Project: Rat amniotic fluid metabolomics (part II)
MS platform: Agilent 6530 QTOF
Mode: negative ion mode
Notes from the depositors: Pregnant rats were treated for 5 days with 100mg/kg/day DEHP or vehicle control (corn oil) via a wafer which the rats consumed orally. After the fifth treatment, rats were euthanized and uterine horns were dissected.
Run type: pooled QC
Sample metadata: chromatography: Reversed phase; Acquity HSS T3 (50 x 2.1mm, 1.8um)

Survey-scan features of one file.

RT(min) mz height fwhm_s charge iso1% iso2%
0.49 174.956 1.4e5 5 1 4 2
0.49 304.914 8.2e4 4 1 6 -
0.49 434.872 3.9e4 3 1 9 -
0.49 548.853 3.6e4 3 1 24 20
0.49 564.830 1.5e4 3 1 14 8
0.49 262.931 1.3e4 3 1 28 58
0.49 678.811 1.2e4 3 1 31 29
0.50 288.937 1.6e5 4 1 17 16
0.50 418.895 9.0e4 3 1 20 18
0.50 402.917 7.8e4 3 1 29 34
0.50 532.875 3.6e4 3 1 36 33
0.50 516.897 1.5e4 3 1 49 58
0.50 386.939 1.3e4 3 - - -
0.50 792.790 1.1e4 2 1 50 43
0.51 272.959 1.3e5 3 1 31 32
0.51 616.840 1.2e4 2 - - -
0.51 158.978 9.6e4 5 1 16 15
0.51 356.924 3.6e4 2 1 17 18
0.51 486.882 2.5e4 3 1 24 13
0.51 470.904 2.0e4 2 1 32 36
0.51 554.869 1.9e4 2 - - -
0.51 372.901 1.9e4 2 - - -
0.51 502.860 1.1e4 4 - - -
0.52 226.966 7.5e4 3 1 16 16
0.52 242.943 5.3e4 3 - - -
0.52 424.911 2.9e4 2 - - -
0.52 492.899 2.3e4 3 - - -
0.52 440.889 2.1e4 2 - - -
0.52 560.886 1.9e4 2 - - -
0.52 508.876 1.8e4 2 - - -
0.52 622.856 1.4e4 2 - - -
0.53 362.941 8.0e4 2 1 21 -
0.53 294.953 5.2e4 2 1 19 -
0.53 378.918 4.9e4 2 - - -
0.53 310.931 3.7e4 2 - - -
0.53 514.893 3.4e4 2 - - -
0.53 446.906 3.2e4 2 - - -
0.53 430.928 2.3e4 2 - - -
0.53 498.916 1.7e4 2 - - -
0.54 112.986 2.3e5 3 1 2 -
0.54 248.960 1.2e5 2 1 5 -
0.54 316.948 8.9e4 2 - - -
0.54 384.936 5.9e4 2 - - -
0.54 520.911 4.3e4 2 - - -
0.54 180.972 4.3e4 2 - - -
0.54 536.884 1.7e4 2 - - -
0.54 604.872 1.6e4 2 - - -
0.55 238.931 2.9e4 2 - - -
0.55 306.919 2.9e4 2 - - -
0.55 374.906 1.6e4 3 - - -
0.55 510.883 1.2e4 2 - - -
0.56 102.957 5.7e4 2 - - -
0.56 104.954 1.7e4 2 - - -
0.56 228.902 1.5e4 2 - - -
0.56 286.861 1.4e4 3 - - -
0.56 288.859 1.4e4 3 - - -
0.56 298.887 1.2e4 2 - - -
0.56 335.046 1.1e4 3 - - -
0.56 92.928 3.2e4 3 - - -
0.61 92.892 4.9e4 3 - - -
0.61 94.889 3.2e4 3 - - -
0.61 214.992 2.7e6 3 1 7 35
0.61 270.757 2.0e4 3 - - -
0.61 266.762 1.9e4 3 - - -
0.61 152.843 1.9e4 3 - - -
0.61 150.846 1.8e4 3 - - -
0.61 61.958 1.6e4 3 - - -
0.61 210.800 1.4e4 3 - - -
0.61 208.803 1.1e4 3 - - -
0.63 134.991 1.3e5 3 - - -
0.66 795.164 1.5e4 5 - - -
0.69 527.060 8.4e4 3 - - -
0.69 841.142 3.4e4 3 1 29 10
0.69 741.075 3.2e4 2 1 26 8
0.69 521.052 1.6e4 3 1 18 -
0.69 641.009 1.4e4 3 1 21 -
0.69 963.190 1.3e4 8 1 38 13
0.69 863.124 1.1e4 3 1 33 11
0.70 505.078 1.9e5 3 1 18 5
0.70 619.026 3.9e4 2 1 20 -
0.70 719.092 1.7e4 3 1 24 8
0.71 819.158 2.2e4 5 1 35 10
0.73 941.208 6.2e4 9 1 34 -
0.73 957.178 1.6e4 11 1 41 -
0.76 605.155 3.7e5 6 1 24 6
0.76 919.227 1.1e5 8 1 35 11
0.76 935.197 2.2e4 9 1 38 17
0.76 621.124 2.5e4 11 1 25 14
0.79 85.030 1.5e4 5 - - -
0.80 173.009 4.0e5 6 1 6 1
0.80 129.019 9.5e4 4 1 6 1
0.80 627.136 4.5e4 10 - - -
0.81 89.025 4.0e5 4 1 3 1
0.81 459.110 3.2e4 15 1 20 -
0.81 179.055 2.8e4 4 1 8 2
0.81 125.000 2.4e4 4 - - -
0.81 269.086 1.6e4 6 1 12 3
0.82 187.041 3.2e4 5 1 7 -
0.84 313.064 1.0e5 10 1 11 -
0.85 128.035 2.6e5 3 - - -
0.88 343.994 4.5e4 32 1 15 3
0.89 145.013 1.9e4 5 - - -
0.93 481.093 2.7e4 10 1 20 5
0.93 146.982 1.4e4 12 - - -
0.94 201.037 3.8e4 5 1 8 -
0.95 279.034 2.1e4 5 1 12 -
0.96 89.024 2.7e5 4 1 3 1
0.96 357.030 2.3e4 5 1 14 -
0.96 125.000 1.3e4 6 1 4 -
0.96 167.020 3.1e5 7 1 7 1
0.96 303.033 1.9e4 5 1 11 -
0.99 335.048 2.4e5 6 1 14 2
0.99 381.029 8.2e4 5 1 14 3
0.99 649.121 2.9e4 6 1 27 7
1.00 264.985 1.6e4 4 1 9 7
1.01 359.047 1.2e5 5 1 14 3
1.01 264.988 1.7e4 6 1 9 7
1.01 595.038 1.6e4 5 1 21 12
1.01 191.018 2.4e6 6 1 7 2
1.01 111.007 5.9e4 6 1 6 -
1.02 405.028 2.1e5 5 1 13 4
1.02 641.019 1.4e4 5 1 21 11
1.02 613.020 1.1e4 4 1 21 9
1.03 619.037 3.3e4 4 1 21 8
1.03 420.999 1.4e4 6 1 15 11
1.04 427.009 1.8e4 7 1 14 -
1.04 310.968 1.3e4 7 1 9 7
1.06 248.977 1.4e4 6 1 8 33
1.08 117.019 5.5e4 6 1 5 -
1.10 313.065 2.1e4 17 1 13 -
1.16 173.009 9.2e4 11 1 7 2
1.16 129.020 2.3e4 7 - - -
1.18 128.035 1.3e5 5 - - -
1.18 129.023 2.1e4 4 - - -
1.22 130.050 1.4e4 5 1 10 -
1.25 151.026 1.1e4 5 1 8 -
1.29 117.019 1.0e5 4 1 5 -
1.29 180.066 7.5e4 5 1 10 1
1.29 248.053 1.3e4 8 1 16 -
1.31 279.039 9.3e4 8 1 11 31
1.36 189.040 1.4e4 5 1 12 -
1.47 215.035 3.7e4 14 - - -
1.47 217.030 1.2e4 15 1 9 -
1.48 130.087 5.7e4 10 1 7 -
1.48 130.050 2.0e4 4 - - -
1.48 171.027 1.5e4 28 1 10 -
1.48 231.134 1.4e4 4 1 15 -
1.49 243.063 1.8e4 16 - - -
1.55 198.074 1.4e4 11 - - -
1.60 103.040 2.9e4 10 1 5 -
1.66 129.060 5.4e4 10 - - -
1.74 326.088 2.2e4 10 - - -
1.76 286.073 1.4e4 4 1 15 9
1.82 228.031 2.7e4 8 1 10 7
1.83 196.020 1.2e4 8 - - -
1.84 160.044 2.8e5 7 1 8 4
1.84 343.077 3.4e4 6 - - -
1.84 321.095 2.3e4 6 1 18 12
1.84 218.002 2.0e4 9 - - -
2.09 456.258 1.1e4 6 1 28 5
2.17 115.040 6.0e4 14 - - -
2.22 326.088 4.2e4 4 1 18 3
2.40 230.013 5.7e4 19 1 11 -
2.46 188.986 1.5e5 7 1 7 -
2.47 164.072 2.1e5 7 1 11 1
2.47 232.059 3.7e4 8 1 13 -
2.48 351.132 1.4e4 7 1 23 -
2.48 683.267 1.3e4 5 1 50 13
2.50 117.056 2.4e4 9 1 7 -
2.57 165.042 1.3e4 6 - - -
2.89 174.956 1.5e4 27 - - -
2.98 172.991 2.3e5 6 1 7 -
3.18 174.958 1.5e4 28 - - -
3.29 212.002 1.6e5 6 1 9 5
3.48 257.101 4.1e4 8 1 11 -
3.48 185.043 1.7e4 10 - - -
3.49 117.056 1.8e5 10 1 6 -
3.54 229.155 1.2e4 4 1 15 -
3.55 571.285 5.8e4 4 1 28 6
3.57 203.083 3.0e5 6 1 14 37
3.57 407.173 6.0e4 5 1 28 76
3.57 429.155 3.3e4 5 1 29 77
3.57 261.041 1.5e4 7 1 16 68
3.57 239.059 1.5e4 5 1 12 67
3.59 271.070 2.8e4 8 - - -
3.79 181.050 1.8e4 5 1 11 -
3.81 203.001 1.7e4 3 1 8 8
3.86 254.081 6.4e4 5 1 14 32
3.86 397.220 1.5e4 7 1 21 -
3.87 218.105 5.9e4 5 1 13 1
4.28 187.014 1.2e4 10 1 8 -
4.29 197.043 2.9e4 11 1 8 2
4.30 129.056 4.3e5 8 1 6 1
4.30 281.101 3.2e4 6 1 14 4
4.40 179.057 3.5e4 5 1 9 2
4.57 203.002 3.5e4 7 - - -
4.68 187.014 1.2e4 8 1 8 32
4.70 129.056 5.9e5 7 1 6 1
4.70 281.100 3.5e4 5 1 13 3
4.70 197.043 3.0e4 11 1 9 3
4.78 165.019 1.5e5 9 - - -
4.78 178.051 8.6e4 7 1 12 2
4.78 121.029 1.5e4 9 1 7 -
4.82 166.022 1.4e4 9 - - -
5.09 390.059 1.1e4 4 1 21 13
5.13 230.013 1.3e4 6 1 11 5
5.20 263.104 8.3e4 6 1 14 2
5.25 486.305 1.8e4 4 1 25 5
5.28 297.064 1.8e4 4 1 17 -
5.28 137.037 2.9e4 5 1 8 -
5.28 205.025 2.3e4 5 1 11 -
5.36 187.007 8.9e5 6 1 8 5
5.36 397.003 3.7e4 5 1 16 12
5.37 254.994 2.3e4 8 1 12 -
5.51 212.979 7.7e4 7 1 5 1
5.51 168.989 5.5e4 7 1 4 -
5.88 230.996 2.4e4 6 1 10 7
6.12 131.071 1.4e4 7 1 7 -
6.36 361.129 1.5e4 6 1 21 6
6.38 508.290 1.3e5 4 1 26 4
6.43 595.320 1.3e4 4 1 32 7
6.51 252.045 1.9e4 5 1 14 12
6.58 666.359 9.0e4 4 1 35 8
6.59 345.134 1.6e4 5 1 23 4
6.63 243.171 1.6e4 5 1 15 -
6.63 740.337 1.5e4 4 1 44 13
6.96 199.007 3.8e4 8 1 9 7
7.39 204.066 2.8e4 6 1 15 -
7.41 345.135 6.0e4 5 1 20 4
7.64 145.043 1.1e4 5 1 12 -
8.04 174.956 1.9e4 221 - - -
8.05 112.986 2.2e4 226 - - -
8.18 137.024 1.0e5 10 1 8 1
8.18 297.038 5.1e4 7 1 16 3
8.19 205.012 1.2e4 9 - - -
8.47 403.093 1.3e4 10 1 23 -
8.48 414.125 1.3e4 9 1 20 -
8.51 691.278 1.5e6 4 1 44 12
8.51 345.135 1.4e6 6 1 21 3
8.51 713.260 1.9e5 5 1 42 11
8.51 381.111 1.1e5 7 1 20 33
8.54 475.093 1.4e4 9 - - -
8.55 413.122 5.5e4 9 - - -
8.60 294.055 4.4e4 4 1 13 6
8.92 347.151 1.7e5 5 1 20 3
8.92 383.126 1.7e4 5 1 24 32
8.93 415.137 2.2e4 5 1 23 6
9.12 245.049 2.3e4 32 - - -
9.20 741.380 1.5e4 5 1 40 10
9.22 766.837 6.6e4 5 2 82 -
9.22 777.829 1.5e4 4 2 85 -
9.53 731.317 1.6e4 4 2 75 -
9.94 255.087 3.3e4 5 1 13 -
10.00 213.022 1.2e4 30 1 13 -
10.06 604.316 9.2e4 5 2 65 -
10.06 622.304 2.6e4 5 2 71 -
10.70 774.823 1.9e4 4 2 76 -
10.77 187.097 2.5e4 5 1 12 -
10.81 904.392 1.3e4 4 1 47 24
11.58 385.169 1.4e4 21 1 21 -
11.72 159.102 1.4e4 6 1 10 -
11.86 526.266 1.7e4 5 2 64 -
12.05 696.772 1.7e4 5 2 72 -
12.09 617.738 1.3e4 5 2 65 -
12.11 207.066 1.4e5 5 1 12 2
12.11 275.053 2.1e4 5 1 15 3
12.67 229.054 1.9e4 22 - - -
12.89 716.853 2.2e4 5 2 76 -
12.91 383.153 3.1e4 13 1 21 10
13.05 235.097 7.3e4 6 1 16 2
13.05 191.108 4.8e4 5 1 14 2
13.05 257.079 1.6e4 6 1 16 -
13.06 281.103 2.9e4 6 1 15 -
13.06 221.118 1.7e4 5 1 15 -
13.06 177.128 1.2e4 5 1 16 -
13.14 462.177 1.7e4 5 1 24 6
13.44 395.163 2.9e4 5 1 26 33
13.44 405.192 1.5e4 5 1 25 5
13.56 944.000 1.1e4 5 2 102 -
13.87 407.208 6.5e4 5 1 26 7
13.87 397.179 6.4e4 5 1 24 34
13.97 381.123 1.6e4 5 1 23 34
13.97 345.146 1.1e4 5 1 22 4
14.02 541.265 1.7e4 5 1 30 7
14.06 313.119 1.4e4 5 1 20 4
14.07 112.986 2.2e4 688 - - -
14.46 539.250 1.5e4 5 1 28 8
14.47 313.119 2.0e4 5 1 24 4
14.59 369.174 3.7e4 15 - - -
14.64 221.083 1.5e4 5 1 15 -
15.37 583.256 2.3e4 5 1 40 9
15.42 367.160 5.0e5 17 1 20 7
15.43 435.146 2.8e4 21 - - -
15.44 293.139 1.6e4 5 1 18 -
15.62 350.028 8.4e4 5 1 17 11
15.72 239.093 1.4e5 5 1 13 2
15.77 229.087 1.7e4 5 1 17 -
15.78 185.097 3.8e4 5 1 13 -
15.78 297.074 1.5e4 5 1 21 -
15.85 242.176 3.0e4 4 1 16 2
15.86 241.087 5.8e4 5 1 19 -
15.87 347.244 1.8e4 5 1 20 -
15.88 185.118 1.4e4 5 1 12 -
15.92 413.201 3.6e4 14 1 26 10
16.02 369.175 5.0e4 17 1 23 8
16.19 247.097 7.9e4 5 1 15 2
16.36 187.134 1.8e4 5 1 13 -
16.45 325.202 3.2e4 6 1 19 4
16.52 293.139 1.1e4 8 - - -
16.60 325.202 2.8e4 5 1 19 5
16.85 174.956 2.1e4 688 - - -
17.30 369.175 1.4e5 18 1 22 7
17.32 309.171 1.4e4 5 1 17 4
17.46 397.206 7.0e4 16 1 24 9
17.55 329.234 5.8e4 5 1 21 3
17.63 434.220 3.0e4 5 1 28 5
17.68 293.176 1.2e4 5 1 23 -
17.71 329.234 6.1e4 5 1 21 4
17.78 448.307 4.6e4 5 1 27 5
17.87 395.191 1.4e4 19 1 24 -
18.06 329.233 3.3e4 5 1 20 3
18.09 465.249 1.4e4 5 1 29 -
18.35 369.175 1.3e4 22 - - -
18.69 499.291 1.4e4 5 1 27 8
18.73 267.124 1.8e5 5 1 14 2
18.74 505.208 1.3e4 5 1 31 8
18.79 263.129 4.6e4 4 1 15 -
18.85 329.234 6.7e4 7 1 19 4
18.91 205.123 2.0e4 4 1 13 -
18.94 541.338 2.1e4 5 1 33 10
18.97 464.302 7.8e4 5 1 27 5
19.02 421.156 1.2e4 4 1 19 33
19.09 511.290 2.4e4 5 1 30 7
19.42 624.336 1.3e4 6 1 41 12
19.44 556.326 2.9e4 4 1 30 7
19.47 215.165 1.2e4 5 1 12 -
19.48 613.359 1.3e4 5 1 37 10
19.54 525.344 9.2e4 4 1 33 7
19.54 515.315 2.9e4 5 1 32 41
19.56 335.223 3.0e4 6 1 22 -
19.59 437.291 1.3e4 5 1 32 7
19.75 613.231 1.5e4 5 1 53 -
19.85 277.147 9.8e4 5 1 17 3
19.85 580.326 2.6e4 5 1 32 8
19.85 335.223 2.1e4 4 1 24 -
19.87 757.490 2.5e4 4 1 47 13
19.89 525.345 5.6e5 5 1 31 6
19.89 515.315 1.2e5 5 1 30 35
19.89 995.660 3.0e4 4 1 61 51
19.98 519.224 1.2e4 6 1 31 7
19.99 335.223 3.3e4 5 1 20 -
20.05 438.992 1.3e4 8 - - -
20.06 682.161 5.3e4 7 1 37 21
20.06 434.036 4.5e4 7 1 20 67
20.06 681.165 3.0e4 7 - - -
20.06 448.015 1.5e4 8 1 23 -
20.08 922.337 2.4e4 6 1 58 48
20.08 918.387 1.4e4 5 1 57 25
20.09 277.146 9.4e6 7 1 21 3
20.09 577.280 7.5e5 6 1 34 7
20.09 871.396 1.3e5 6 1 52 17
20.09 555.297 1.3e5 5 1 33 7
20.09 638.220 8.9e4 5 1 53 16
20.09 877.413 7.9e4 7 1 51 16
20.09 377.070 4.3e4 5 1 30 8
20.09 676.211 2.6e4 6 1 48 51
20.09 134.037 1.9e4 6 1 16 -
20.09 233.155 1.5e4 6 1 18 -
20.09 619.267 1.3e4 5 1 34 11
20.09 889.371 1.3e4 6 1 52 51
20.09 680.162 7.9e4 7 - - -
20.13 437.988 7.0e4 8 - - -
20.13 439.984 6.5e4 8 1 19 32
20.13 396.044 4.3e4 8 1 29 37
20.13 335.103 3.3e4 12 1 18 32
20.14 497.998 2.2e4 5 - - -
20.14 499.995 1.5e4 9 - - -
20.14 498.289 2.0e4 13 1 33 12
20.18 345.132 4.1e4 6 - - -
20.19 347.199 2.2e4 5 1 21 34
20.20 311.223 2.2e5 4 1 18 3
20.20 507.224 1.1e5 5 1 27 6
20.21 529.208 1.1e4 5 1 28 -
20.35 448.308 3.8e5 5 1 29 5
20.35 516.294 2.5e4 5 1 31 8
20.35 897.621 1.8e4 4 1 61 18
20.39 397.222 1.3e4 5 1 25 5
20.44 407.280 2.6e4 5 1 26 6
20.49 481.281 1.9e4 5 1 32 7
20.54 391.285 1.2e4 5 1 26 8
20.55 437.291 2.3e4 5 1 29 7
20.69 567.317 1.5e4 5 1 34 9
20.73 448.307 1.3e5 5 1 28 5
20.83 174.956 2.1e4 77 - - -
20.87 293.212 2.2e4 5 1 22 -
20.87 241.181 1.3e4 4 1 17 -
21.00 293.212 2.9e4 5 1 21 4
21.07 295.227 1.5e4 4 1 18 -
21.12 309.207 2.3e4 4 1 20 -
21.19 315.254 5.9e4 4 1 19 -
